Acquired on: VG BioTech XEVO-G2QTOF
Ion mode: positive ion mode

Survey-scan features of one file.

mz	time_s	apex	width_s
167.107	657	6.8e2	2
268.270	657	1.0e3	1
333.300	657	5.6e2	4
591.383	657	8.0e2	4
547.354	657	6.3e2	1
615.405	657	1.3e3	3
600.423	657	7.9e2	1
482.401	658	7.4e2	1
616.406	658	1.3e3	1
897.622	658	7.9e2	1
240.160	658	5.6e2	2
438.379	658	6.8e2	4
144.983	658	1.0e3	4
459.309	658	9.2e2	4
547.362	658	7.9e2	2
421.357	658	7.5e2	1
153.126	658	5.5e2	2
503.334	658	8.8e2	4
171.150	658	9.8e2	7
482.407	658	7.3e2	6
415.282	659	7.1e2	4
268.272	659	8.7e2	1
149.024	659	1.1e3	8
421.351	659	7.8e2	2
897.639	659	1.6e3	4
153.132	659	5.8e2	1
615.402	659	6.2e2	2
459.300	659	6.2e2	1
179.067	660	5.8e2	2
377.327	660	1.2e3	7
371.256	660	6.0e2	4
255.232	660	5.2e2	3
614.489	660	5.1e2	0
616.410	660	6.2e2	1
281.248	660	1.8e3	10
731.136	661	8.7e2	2
738.239	661	5.1e2	1
694.181	661	5.2e2	1
710.210	661	1.2e3	2
763.235	661	6.0e2	1
693.181	661	1.5e3	1
778.236	661	5.3e2	1
441.263	662	8.6e2	1
354.408	662	6.1e2	1
279.232	663	5.5e2	2
267.270	663	1.5e3	4
240.159	663	6.7e2	4
356.353	663	6.1e2	3
377.326	664	6.2e2	1
181.123	665	6.4e2	1
255.234	665	6.2e2	1
171.149	665	1.0e3	4
181.121	665	6.5e2	2
794.245	665	5.5e2	2
224.165	666	1.1e3	6
793.248	666	8.7e2	1
623.277	666	1.8e3	2
283.265	666	1.3e3	2
371.102	667	1.0e3	2
793.237	667	8.5e2	1
124.087	667	5.5e2	4
202.181	668	6.1e2	3
620.246	668	8.0e2	1
283.262	668	7.5e2	3
623.282	668	6.5e2	1
282.222	668	1.1e3	2
207.160	669	6.9e2	5
240.161	669	9.4e2	4
245.116	669	6.1e2	3
283.280	670	6.1e2	2
354.411	670	6.5e2	1
279.234	670	5.7e2	2
245.117	671	5.2e2	0
153.139	671	6.6e2	3
245.114	672	5.8e2	1
235.182	672	5.7e2	1
589.246	672	5.4e2	3
272.281	672	9.1e2	1
130.159	673	6.4e2	4
124.088	673	5.8e2	5
272.274	673	5.2e2	1
338.340	673	5.1e2	2
354.410	673	6.0e2	3
146.981	673	1.1e3	23
240.161	674	8.6e2	4
661.416	674	5.6e2	1
270.280	674	5.3e2	4
224.165	674	1.4e3	17
299.201	674	7.0e2	2
104.108	674	9.4e2	6
599.411	675	1.0e3	2
181.123	675	9.5e2	2
207.161	675	5.8e2	2
240.159	675	8.0e2	4
171.152	675	5.7e2	1
181.121	675	5.9e2	1
245.113	675	5.7e2	1
102.128	675	1.5e3	17
354.410	675	6.8e2	2
235.180	675	5.3e2	1
271.272	676	5.4e2	1
525.226	676	5.3e2	1
240.164	677	5.7e2	1
245.117	677	7.4e2	3
171.147	677	6.3e2	1
339.344	678	1.1e3	2
354.413	678	5.6e2	1
202.180	678	6.4e2	2
384.348	678	1.4e3	2
245.114	678	7.1e2	2
171.150	679	7.5e2	6
202.182	679	5.7e2	1
354.411	679	5.5e2	2
599.409	679	8.2e2	2
384.345	679	8.0e2	1
479.284	680	5.4e2	1
299.199	680	5.3e2	1
245.116	681	6.5e2	2
349.179	681	6.0e2	2
240.162	681	7.2e2	4
236.144	682	6.1e2	3
202.181	682	6.1e2	2
104.108	682	8.8e2	6
153.137	682	5.6e2	2
525.228	682	1.1e3	3
124.088	682	5.4e2	3
367.183	683	5.2e2	1
354.408	684	5.3e2	1
655.287	684	6.0e2	1
606.284	685	1.6e3	4
153.139	685	7.7e2	10
130.160	685	7.1e2	6
338.344	685	1.0e3	4
354.411	687	6.0e2	3
422.309	687	5.3e2	1
202.182	688	5.9e2	4
224.164	688	7.2e2	1
130.161	688	5.4e2	1
525.226	689	8.6e2	1
367.186	689	5.1e2	2
281.292	689	1.2e3	1
310.311	689	1.2e3	1
279.156	689	5.9e2	1
130.158	689	5.8e2	1
284.294	690	8.5e2	2
310.311	690	1.0e3	1
279.161	690	7.8e2	4
281.297	690	1.7e3	4
336.328	690	5.6e2	2
941.609	690	8.9e2	2
289.143	690	1.0e3	6
224.163	690	7.3e2	1
898.619	690	6.2e2	1
167.035	691	7.6e2	3
284.299	691	5.7e2	1
942.608	691	5.3e2	1
224.168	691	7.2e2	2
898.617	691	7.6e2	1
941.621	692	1.4e3	5
854.548	692	5.9e2	1
171.150	692	5.8e2	4
142.123	692	5.2e2	1
854.568	692	1.4e3	4
832.629	692	6.9e2	1
245.116	693	1.2e3	12
289.143	693	6.2e2	1
855.573	693	6.1e2	3
722.479	693	6.1e2	1
898.577	693	7.7e2	1
788.601	693	5.9e2	2
678.456	693	5.8e2	1
941.609	693	1.1e3	1
722.492	693	1.2e3	3
766.519	693	1.1e3	2
490.290	693	5.4e2	1
354.410	693	7.0e2	2
898.606	693	1.2e3	2
744.584	694	6.5e2	1
811.539	694	5.9e2	2
942.622	694	7.2e2	4
490.290	694	5.2e2	3
349.173	694	5.4e2	1
700.554	694	8.9e2	2
289.141	694	7.3e2	2
744.575	694	5.5e2	1
788.611	694	5.1e2	1
612.507	694	7.5e2	2
899.586	694	5.6e2	3
941.629	694	7.9e2	1
130.160	695	8.4e2	3
832.635	695	6.0e2	1
701.565	695	5.3e2	1
810.546	695	1.4e3	4
766.515	695	1.3e3	1
124.087	695	6.4e2	4
723.498	695	6.3e2	2
568.474	695	6.4e2	1
254.156	695	5.3e2	1
744.587	696	6.7e2	3
854.568	696	1.4e3	4
656.532	696	9.8e2	3
722.478	696	8.6e2	1
811.544	696	6.2e2	1
224.167	696	6.7e2	1
546.382	696	5.3e2	1
634.439	696	1.3e3	3
766.508	696	1.0e3	1
289.142	696	6.7e2	1
612.505	696	8.8e2	3
524.456	696	6.8e2	3
568.490	696	5.6e2	1
391.290	696	5.5e2	1
502.359	697	5.7e2	1
524.449	697	5.6e2	1
546.395	697	6.3e2	2
785.465	697	5.7e2	1
722.490	697	1.3e3	3
224.164	697	6.8e2	1
656.529	697	7.8e2	2
785.455	697	6.2e2	3
568.476	697	6.6e2	1
810.526	697	5.8e2	1
546.373	697	5.3e2	2
354.412	697	6.6e2	1
811.536	697	5.9e2	2
501.354	698	1.6e3	4
457.329	698	1.2e3	2
289.142	698	6.6e2	1
590.408	698	1.1e3	4
941.615	698	6.9e2	2
413.302	698	1.1e3	5
766.527	698	7.9e2	1
104.108	698	6.1e2	3
677.479	699	8.0e2	1
898.596	699	7.7e2	1
524.446	699	5.7e2	1
766.518	699	8.3e2	1
810.538	699	7.0e2	3
897.573	699	7.0e2	1
854.587	699	5.1e2	1
898.581	699	7.4e2	1
289.139	700	7.4e2	2
766.504	700	6.5e2	1
678.455	700	5.9e2	3
897.597	700	1.3e3	1
634.447	700	6.5e2	1
457.335	700	6.2e2	3
765.510	700	1.3e3	3
854.571	700	6.5e2	3
245.116	700	1.4e3	6
898.591	700	7.3e2	1
897.588	701	1.2e3	3
721.487	701	1.5e3	2
289.142	701	8.8e2	1
677.474	701	9.8e2	1
809.544	701	9.2e2	3
897.575	701	6.8e2	1
545.375	701	6.3e2	1
853.578	702	8.8e2	1
589.414	702	5.8e2	1
633.423	702	6.8e2	1
853.547	702	6.4e2	1
545.383	702	5.7e2	1
419.312	702	5.2e2	1
354.410	702	6.0e2	4
501.350	702	5.7e2	1
124.086	702	6.3e2	1
810.543	702	5.8e2	1
525.228	703	5.7e2	2
457.262	703	9.6e2	1
853.561	703	9.2e2	2
171.149	703	6.4e2	1
633.432	703	6.9e2	3
721.482	703	6.8e2	1
367.187	703	6.0e2	3
457.273	704	1.1e3	4
224.165	704	9.8e2	4
765.525	704	6.8e2	2
419.317	704	7.4e2	4
721.491	704	6.6e2	2
525.226	704	8.1e2	2
897.598	705	6.0e2	1
349.177	705	6.8e2	6
130.160	705	6.2e2	1
335.202	705	5.8e2	2
351.193	706	6.4e2	4
245.115	706	1.6e3	5
335.196	706	6.3e2	1
525.225	706	5.7e2	1
171.148	707	5.6e2	3
130.160	707	7.3e2	3
419.312	707	5.1e2	1
354.409	707	6.4e2	9
637.402	708	6.8e2	1
335.201	708	5.1e2	2
351.196	708	5.7e2	1
349.179	708	5.5e2	2
124.087	709	5.1e2	3
351.191	709	5.2e2	2
637.410	709	7.4e2	3
289.136	710	6.6e2	1
349.175	711	5.7e2	2
637.405	711	7.4e2	1
335.198	711	6.5e2	2
351.191	711	5.7e2	2
814.498	712	9.9e2	2
349.172	712	7.2e2	1
814.493	713	1.1e3	3
245.115	713	1.5e3	13
349.178	713	6.1e2	3
354.409	713	5.4e2	2
104.107	713	6.2e2	6
289.141	714	8.1e2	3
349.177	715	5.8e2	2
321.316	715	5.6e2	2
354.409	715	6.4e2	1
525.226	715	5.5e2	1
224.165	715	6.3e2	5
925.610	716	5.9e2	3
367.187	716	5.8e2	2
969.644	716	6.7e2	1
289.144	716	9.0e2	4
881.595	718	1.6e3	4
793.544	718	9.7e2	2
351.196	718	5.6e2	3
793.557	719	8.8e2	2
793.527	719	6.8e2	1
749.528	719	8.8e2	1
969.655	720	5.5e2	2
882.592	720	7.1e2	1
245.117	720	1.3e3	1
705.495	720	1.0e3	1
794.540	720	6.0e2	2
289.139	720	7.0e2	2
925.625	720	1.3e3	2
749.518	720	1.3e3	5
705.485	720	1.2e3	2
661.464	720	8.5e2	1
838.567	720	6.9e2	1
617.436	721	5.5e2	1
750.527	721	5.4e2	2
793.540	721	1.3e3	3
925.603	721	9.9e2	0
289.149	721	5.5e2	1
837.570	721	1.5e3	8
881.589	721	1.5e3	1
338.340	721	6.8e2	2
882.612	721	6.2e2	1
617.439	722	9.2e2	5
289.141	722	7.0e2	1
640.532	722	5.1e2	1
617.430	722	8.5e2	1
838.575	722	6.6e2	2
793.530	722	7.7e2	1
661.464	723	1.3e3	2
705.493	723	1.1e3	3
793.546	723	1.2e3	3
882.597	723	5.9e2	1
925.617	723	1.0e3	3
617.449	723	6.1e2	1
224.165	723	5.8e2	6
234.961	723	5.5e2	1
881.603	723	1.2e3	2
289.138	723	5.8e2	1
925.602	724	6.0e2	1
662.476	724	5.8e2	2
661.472	724	7.0e2	1
130.159	724	7.0e2	9
573.406	724	6.8e2	2
349.177	724	5.6e2	1
926.616	724	5.8e2	2
573.415	724	7.7e2	2
485.358	724	5.3e2	2
153.139	725	7.5e2	1
146.981	725	8.3e2	19
529.387	726	7.0e2	3
367.183	726	5.6e2	1
705.484	726	6.5e2	1
289.138	726	7.1e2	1
146.979	726	6.4e2	1
573.408	726	5.6e2	1
837.585	727	5.3e2	2
335.198	727	5.2e2	2
354.409	727	6.8e2	6
427.378	727	8.5e2	3
224.165	728	5.8e2	2
466.337	728	6.0e2	2
289.141	729	7.0e2	4
466.336	730	5.2e2	1
465.340	730	1.0e3	1
465.335	731	1.3e3	2
245.115	732	1.5e3	13
130.159	732	7.7e2	6
153.140	733	6.8e2	2
104.108	733	5.7e2	1
245.115	734	1.4e3	5
289.143	734	8.6e2	3
354.410	734	5.6e2	1
335.202	734	6.2e2	3
236.962	735	6.8e2	2
